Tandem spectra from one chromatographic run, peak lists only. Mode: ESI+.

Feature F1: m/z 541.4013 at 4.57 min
Mass | Intensity
270.187 | 56
271.192 | 6
272.203 | 100
273.206 | 11

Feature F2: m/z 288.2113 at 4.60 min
Mass | Intensity
158.061 | 9
159.070 | 100
160.071 | 9
162.057 | 26
172.078 | 19
175.065 | 52
176.069 | 11
186.088 | 35
188.072 | 18
286.184 | 19

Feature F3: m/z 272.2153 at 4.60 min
Mass | Intensity
158.065 | 6
159.070 | 100
160.074 | 13
172.077 | 45
173.082 | 10
184.078 | 24
185.083 | 13
186.089 | 16
198.089 | 5
270.188 | 40

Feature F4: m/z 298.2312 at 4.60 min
Mass | Intensity
145.058 | 11
159.070 | 100
160.072 | 15
172.078 | 72
173.082 | 26
184.078 | 17
186.089 | 11
198.093 | 13
210.093 | 10
296.203 | 20

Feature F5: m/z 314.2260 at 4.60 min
Mass | Intensity
158.063 | 56
159.070 | 100
172.076 | 63
174.058 | 25
175.065 | 37
184.080 | 70
185.084 | 39
188.066 | 37
211.097 | 40
297.206 | 27

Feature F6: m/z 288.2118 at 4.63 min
Mass | Intensity
147.067 | 15
159.071 | 100
160.074 | 16
162.057 | 35
172.078 | 25
175.065 | 91
176.069 | 17
186.087 | 28
188.073 | 33
286.185 | 34

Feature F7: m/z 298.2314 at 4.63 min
Mass | Intensity
159.071 | 100
160.073 | 30
172.078 | 100
173.084 | 28
183.067 | 10
184.076 | 19
186.092 | 15
198.089 | 10
199.099 | 12
296.201 | 23

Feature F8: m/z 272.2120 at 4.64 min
Mass | Intensity
159.069 | 100
172.076 | 28
173.082 | 11
175.068 | 30
184.078 | 40
185.087 | 24
186.062 | 17
188.070 | 17
200.073 | 9
270.187 | 61

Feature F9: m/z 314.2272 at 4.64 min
Mass | Intensity
158.059 | 35
159.070 | 100
160.079 | 18
172.076 | 37
173.078 | 14
175.063 | 20
184.077 | 49
196.081 | 21
216.103 | 19
296.198 | 25

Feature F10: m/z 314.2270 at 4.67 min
Mass | Intensity
158.062 | 33
159.069 | 100
160.077 | 33
162.055 | 23
172.078 | 41
175.064 | 32
184.074 | 30
186.094 | 18
188.071 | 14
296.200 | 17

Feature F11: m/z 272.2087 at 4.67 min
Mass | Intensity
146.059 | 31
159.071 | 46
160.075 | 14
172.076 | 32
173.074 | 12
175.064 | 35
184.080 | 32
185.086 | 18
186.057 | 100
270.185 | 65

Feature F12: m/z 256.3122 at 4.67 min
Mass | Intensity
83.088 | 51
142.125 | 32
146.073 | 54
174.065 | 43
175.068 | 64
182.967 | 48
186.064 | 100

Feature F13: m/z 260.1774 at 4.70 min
Mass | Intensity
146.060 | 7
147.070 | 9
175.063 | 100
176.071 | 9
186.059 | 9
188.071 | 11
189.800 | 6
200.072 | 6
253.292 | 6
258.148 | 9

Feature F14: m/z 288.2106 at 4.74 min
Mass | Intensity
146.061 | 10
147.067 | 13
159.068 | 7
174.057 | 5
175.064 | 100
176.068 | 15
186.055 | 48
188.072 | 41
189.077 | 6
286.182 | 67

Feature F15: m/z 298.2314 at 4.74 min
Mass | Intensity
159.070 | 100
160.075 | 17
172.077 | 88
173.082 | 25
184.076 | 19
185.084 | 7
186.089 | 8
198.095 | 16
210.092 | 16
296.202 | 35

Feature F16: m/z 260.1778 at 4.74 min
Mass | Intensity
130.067 | 6
146.059 | 18
147.066 | 32
162.056 | 8
167.811 | 9
173.086 | 8
175.063 | 100
176.059 | 11
188.067 | 15
189.078 | 7

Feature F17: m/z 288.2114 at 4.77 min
Mass | Intensity
146.062 | 11
147.070 | 15
174.056 | 5
175.065 | 100
176.069 | 12
186.056 | 37
187.061 | 6
188.071 | 33
189.078 | 6
286.185 | 40

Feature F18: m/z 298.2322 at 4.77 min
Mass | Intensity
158.061 | 6
159.070 | 100
160.074 | 21
172.078 | 92
173.082 | 21
184.078 | 9
185.085 | 9
186.093 | 9
198.094 | 9
296.201 | 23

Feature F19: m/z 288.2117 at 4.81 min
Mass | Intensity
146.062 | 9
147.069 | 16
175.065 | 100
176.069 | 14
186.056 | 23
188.072 | 37
189.077 | 9
202.089 | 4
286.184 | 30

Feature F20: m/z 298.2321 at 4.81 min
Mass | Intensity
146.061 | 6
159.069 | 100
160.074 | 20
172.078 | 74
173.083 | 27
184.076 | 17
185.088 | 6
186.091 | 8
198.091 | 6
296.202 | 14

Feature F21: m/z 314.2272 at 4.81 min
Mass | Intensity
158.061 | 14
159.068 | 100
160.073 | 37
172.079 | 47
175.065 | 27
176.071 | 18
184.075 | 34
188.072 | 33
198.091 | 18
296.205 | 17

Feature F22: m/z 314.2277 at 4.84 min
Mass | Intensity
158.063 | 29
159.070 | 100
160.079 | 22
162.057 | 35
172.078 | 67
175.065 | 51
184.077 | 29
188.073 | 33
198.091 | 21
212.109 | 22

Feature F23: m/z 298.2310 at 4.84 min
Mass | Intensity
159.070 | 100
160.072 | 24
172.077 | 66
173.083 | 18
184.076 | 47
185.083 | 17
198.092 | 15
210.094 | 42
212.108 | 16
296.203 | 80

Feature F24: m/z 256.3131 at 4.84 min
Mass | Intensity
139.064 | 68
146.065 | 91
169.110 | 100
188.081 | 74
193.088 | 94

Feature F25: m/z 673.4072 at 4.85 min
Mass | Intensity
211.130 | 17
281.134 | 13
315.108 | 100
333.130 | 23
381.258 | 76
503.247 | 55
504.244 | 14
527.312 | 47
528.325 | 20
670.442 | 14

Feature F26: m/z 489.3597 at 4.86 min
Mass | Intensity
100.024 | 43
171.138 | 47
223.975 | 40
237.096 | 47
366.146 | 87
402.158 | 51
407.295 | 49
419.179 | 100
420.174 | 62
437.190 | 99

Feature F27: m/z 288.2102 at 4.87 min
Mass | Intensity
146.061 | 16
147.069 | 13
174.055 | 7
175.064 | 76
176.071 | 13
186.056 | 76
187.062 | 7
188.071 | 28
202.087 | 9
286.184 | 100

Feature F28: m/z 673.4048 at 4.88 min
Mass | Intensity
211.133 | 55
315.105 | 100
316.116 | 20
333.138 | 14
358.190 | 15
381.263 | 83
382.260 | 15
503.250 | 31
504.240 | 19
527.326 | 27

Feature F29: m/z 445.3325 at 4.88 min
Mass | Intensity
237.097 | 100
275.118 | 100
278.033 | 69
362.206 | 72
383.159 | 69
391.198 | 56
401.655 | 81
405.163 | 56
427.215 | 81

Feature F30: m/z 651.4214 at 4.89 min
Mass | Intensity
135.121 | 18
153.055 | 7
153.130 | 100
154.131 | 16
171.140 | 67
172.144 | 8
201.078 | 7
240.099 | 8
257.103 | 6
293.127 | 8

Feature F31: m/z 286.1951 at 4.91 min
Mass | Intensity
146.062 | 11
147.066 | 6
174.056 | 6
175.065 | 44
176.069 | 6
186.057 | 100
187.059 | 14
188.072 | 24
200.073 | 7
202.088 | 7

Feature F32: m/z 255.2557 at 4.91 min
Mass | Intensity
71.094 | 22
113.078 | 17
130.160 | 100
156.140 | 13
200.067 | 18

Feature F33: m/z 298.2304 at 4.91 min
Mass | Intensity
159.070 | 90
160.072 | 20
172.076 | 51
173.086 | 28
184.076 | 100
185.082 | 54
186.093 | 23
198.092 | 21
199.104 | 12
296.204 | 22

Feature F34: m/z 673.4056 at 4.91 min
Mass | Intensity
183.106 | 11
211.129 | 16
315.106 | 62
316.106 | 19
359.264 | 11
381.261 | 100
503.242 | 34
527.314 | 28
528.333 | 15
670.409 | 12

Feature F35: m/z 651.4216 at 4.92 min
Mass | Intensity
85.028 | 6
129.059 | 7
135.117 | 33
147.061 | 9
153.130 | 76
154.131 | 10
171.140 | 100
172.141 | 12
189.151 | 6
239.094 | 14

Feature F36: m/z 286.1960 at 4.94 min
Mass | Intensity
146.064 | 14
147.069 | 5
175.065 | 41
176.070 | 5
186.058 | 100
187.062 | 11
188.074 | 17
200.072 | 5
201.080 | 6
202.088 | 6

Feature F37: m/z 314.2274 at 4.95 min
Mass | Intensity
146.062 | 25
159.072 | 17
162.053 | 15
172.077 | 16
175.064 | 100
183.066 | 14
188.074 | 36
189.076 | 16
202.089 | 14
312.228 | 81

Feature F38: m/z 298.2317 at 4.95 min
Mass | Intensity
144.085 | 8
159.070 | 66
160.073 | 8
172.077 | 43
184.077 | 100
185.084 | 60
186.095 | 33
198.089 | 8
214.127 | 10
296.201 | 20

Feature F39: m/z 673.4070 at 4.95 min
Mass | Intensity
85.028 | 12
203.024 | 13
211.132 | 32
315.104 | 88
333.115 | 23
381.263 | 100
382.256 | 14
503.247 | 64
504.241 | 17
527.320 | 39

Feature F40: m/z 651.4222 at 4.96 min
Mass | Intensity
85.029 | 5
129.060 | 5
135.119 | 20
153.130 | 100
171.140 | 85
172.144 | 7
189.150 | 14
239.093 | 9
275.117 | 7
293.120 | 7

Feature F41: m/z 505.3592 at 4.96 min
Mass | Intensity
85.028 | 10
93.074 | 10
107.087 | 19
126.143 | 9
135.122 | 20
153.130 | 100
154.131 | 20
171.138 | 66
198.044 | 13
503.374 | 13

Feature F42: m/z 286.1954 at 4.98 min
Mass | Intensity
146.061 | 10
147.069 | 9
174.059 | 8
175.065 | 39
176.068 | 9
186.057 | 100
187.061 | 11
188.072 | 22
189.080 | 6
202.087 | 8

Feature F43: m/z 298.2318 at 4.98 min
Mass | Intensity
159.071 | 81
168.083 | 8
172.077 | 38
173.083 | 9
184.076 | 100
185.086 | 46
186.093 | 28
198.091 | 11
210.093 | 8
296.199 | 10

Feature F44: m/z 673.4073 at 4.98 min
Mass | Intensity
211.135 | 11
315.106 | 57
316.109 | 12
333.114 | 20
381.261 | 100
382.264 | 14
449.025 | 10
503.240 | 36
527.316 | 17
528.317 | 18

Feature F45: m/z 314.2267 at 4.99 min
Mass | Intensity
146.059 | 37
159.069 | 55
160.074 | 34
172.077 | 32
175.062 | 100
176.070 | 38
186.090 | 37
188.072 | 70
198.092 | 25
312.227 | 48

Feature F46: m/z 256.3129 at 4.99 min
Mass | Intensity
131.087 | 100
175.071 | 83
184.921 | 63
186.062 | 93
201.078 | 83
240.178 | 70

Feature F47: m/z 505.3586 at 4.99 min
Mass | Intensity
97.069 | 6
111.121 | 9
129.059 | 6
135.120 | 10
153.128 | 100
154.133 | 6
171.140 | 46
367.073 | 6
435.128 | 6
451.207 | 8

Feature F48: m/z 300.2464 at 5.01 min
Mass | Intensity
159.070 | 45
160.076 | 7
168.081 | 4
172.077 | 23
173.080 | 5
184.077 | 26
185.083 | 18
186.090 | 9
198.091 | 3
298.217 | 100

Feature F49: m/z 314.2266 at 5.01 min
Mass | Intensity
146.062 | 27
159.068 | 51
160.074 | 15
173.084 | 14
174.055 | 14
175.063 | 100
176.069 | 22
188.070 | 46
202.088 | 16
312.231 | 28

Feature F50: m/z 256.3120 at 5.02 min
Mass | Intensity
137.139 | 76
175.063 | 79
186.041 | 79
200.076 | 83
211.208 | 100

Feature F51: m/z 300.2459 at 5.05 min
Mass | Intensity
159.071 | 32
160.071 | 6
168.086 | 5
172.078 | 22
184.078 | 35
185.082 | 23
186.091 | 6
298.219 | 100

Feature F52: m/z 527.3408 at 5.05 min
Mass | Intensity
211.133 | 55
233.109 | 10
239.083 | 13
245.102 | 13
286.179 | 10
357.189 | 100
358.185 | 17
362.166 | 10
381.267 | 53
382.265 | 15

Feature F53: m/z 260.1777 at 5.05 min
Mass | Intensity
146.063 | 17
147.068 | 25
155.941 | 10
159.044 | 9
175.066 | 100
176.071 | 35
188.074 | 38
200.085 | 10
217.150 | 13
258.153 | 22

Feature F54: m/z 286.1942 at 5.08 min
Mass | Intensity
146.062 | 14
174.056 | 5
175.067 | 43
176.071 | 13
186.058 | 100
187.062 | 13
188.075 | 16
189.081 | 7
200.067 | 8
202.091 | 6

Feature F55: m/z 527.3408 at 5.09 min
Mass | Intensity
71.051 | 9
169.052 | 7
211.131 | 66
219.023 | 7
305.130 | 7
313.093 | 8
357.190 | 62
358.192 | 12
381.260 | 100
382.268 | 13

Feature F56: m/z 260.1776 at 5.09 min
Mass | Intensity
147.067 | 31
160.067 | 6
174.052 | 7
175.064 | 100
176.068 | 8
186.056 | 7
188.073 | 25
223.088 | 6
244.105 | 6
258.149 | 10

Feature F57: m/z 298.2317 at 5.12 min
Mass | Intensity
159.069 | 80
168.082 | 12
172.077 | 61
173.082 | 13
184.076 | 100
185.083 | 49
186.091 | 24
187.096 | 6
198.094 | 7
212.108 | 4

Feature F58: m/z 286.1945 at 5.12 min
Mass | Intensity
146.061 | 19
159.068 | 7
175.063 | 100
186.056 | 79
187.059 | 20
188.074 | 40
189.074 | 7
200.069 | 19
202.096 | 7
284.335 | 10

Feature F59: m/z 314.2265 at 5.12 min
Mass | Intensity
146.063 | 32
159.070 | 48
162.056 | 25
174.056 | 22
175.065 | 100
186.066 | 29
188.074 | 80
189.082 | 31
198.088 | 22
312.220 | 27

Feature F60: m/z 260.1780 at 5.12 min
Mass | Intensity
147.066 | 35
174.060 | 15
175.067 | 100
176.066 | 21
183.071 | 16
187.059 | 20
189.077 | 20
200.094 | 15
201.105 | 16
227.123 | 17

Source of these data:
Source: Pseudomonas aeruginosa
Acquired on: microTOF LC
Study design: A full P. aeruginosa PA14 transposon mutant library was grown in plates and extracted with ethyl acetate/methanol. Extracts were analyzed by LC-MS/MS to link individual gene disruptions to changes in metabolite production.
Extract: ethyl acetate/methanol
Genotype: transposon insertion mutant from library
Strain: PA14
Project: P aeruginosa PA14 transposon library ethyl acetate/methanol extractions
